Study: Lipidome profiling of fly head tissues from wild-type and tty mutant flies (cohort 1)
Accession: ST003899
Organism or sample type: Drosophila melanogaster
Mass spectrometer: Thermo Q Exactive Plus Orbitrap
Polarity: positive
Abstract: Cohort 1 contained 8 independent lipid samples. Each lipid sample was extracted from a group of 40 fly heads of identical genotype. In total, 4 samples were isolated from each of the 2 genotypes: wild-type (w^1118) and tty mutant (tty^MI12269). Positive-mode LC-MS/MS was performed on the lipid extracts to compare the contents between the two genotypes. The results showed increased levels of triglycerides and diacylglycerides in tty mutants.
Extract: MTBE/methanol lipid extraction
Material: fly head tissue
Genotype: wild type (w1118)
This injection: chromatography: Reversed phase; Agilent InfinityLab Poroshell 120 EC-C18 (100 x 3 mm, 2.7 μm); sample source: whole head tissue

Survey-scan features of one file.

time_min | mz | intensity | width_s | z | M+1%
14.55 | 622.650 | 5.9e4 | 4 | - | -
14.55 | 565.520 | 5.8e4 | 9 | - | -
14.55 | 521.440 | 5.4e4 | 9 | - | -
14.56 | 578.523 | 3.3e5 | 10 | - | -
14.56 | 600.557 | 2.4e5 | 12 | - | -
14.56 | 339.345 | 2.1e5 | 57 | - | -
14.56 | 969.808 | 1.3e5 | 11 | - | -
14.56 | 570.583 | 9.0e4 | 11 | - | -
14.56 | 650.572 | 7.4e4 | 22 | - | -
14.56 | 838.750 | 6.3e4 | 4 | - | -
14.56 | 796.612 | 6.2e4 | 4 | - | -
14.56 | 444.405 | 6.0e4 | 23 | - | -
14.57 | 666.604 | 1.8e5 | 12 | 1 | 43
14.57 | 393.409 | 1.2e5 | 13 | - | -
14.57 | 521.530 | 9.6e4 | 27 | - | -
14.57 | 604.539 | 9.3e4 | 13 | - | -
14.57 | 399.347 | 8.6e4 | 54 | - | -
14.57 | 693.582 | 7.9e4 | 21 | - | -
14.57 | 683.639 | 7.5e4 | 10 | - | -
14.57 | 790.656 | 6.2e4 | 4 | - | -
14.58 | 876.730 | 1.0e5 | 12 | - | -
14.58 | 851.717 | 1.0e5 | 15 | - | -
14.58 | 629.545 | 7.2e4 | 7 | - | -
14.58 | 789.898 | 7.1e4 | 8 | - | -
14.59 | 808.667 | 2.7e5 | 13 | 1 | 57
14.59 | 696.650 | 8.6e4 | 13 | - | -
14.59 | 353.269 | 5.6e4 | 3 | - | -
14.59 | 643.528 | 1.4e5 | 9 | 1 | 39
14.59 | 681.707 | 7.2e4 | 7 | - | -
14.59 | 327.290 | 6.9e4 | 8 | - | -
14.59 | 431.263 | 5.9e4 | 8 | - | -
14.59 | 325.195 | 5.3e4 | 6 | - | -
14.60 | 627.576 | 3.9e5 | 10 | 1 | 29
14.60 | 392.288 | 3.2e5 | 67 | - | -
14.60 | 432.886 | 2.1e5 | 50 | - | -
14.60 | 603.536 | 1.8e5 | 13 | - | -
14.60 | 436.452 | 1.3e5 | 11 | - | -
14.60 | 533.321 | 1.3e5 | 10 | 1 | 51
14.60 | 728.629 | 9.4e4 | 8 | - | -
14.60 | 601.560 | 7.9e4 | 11 | - | -
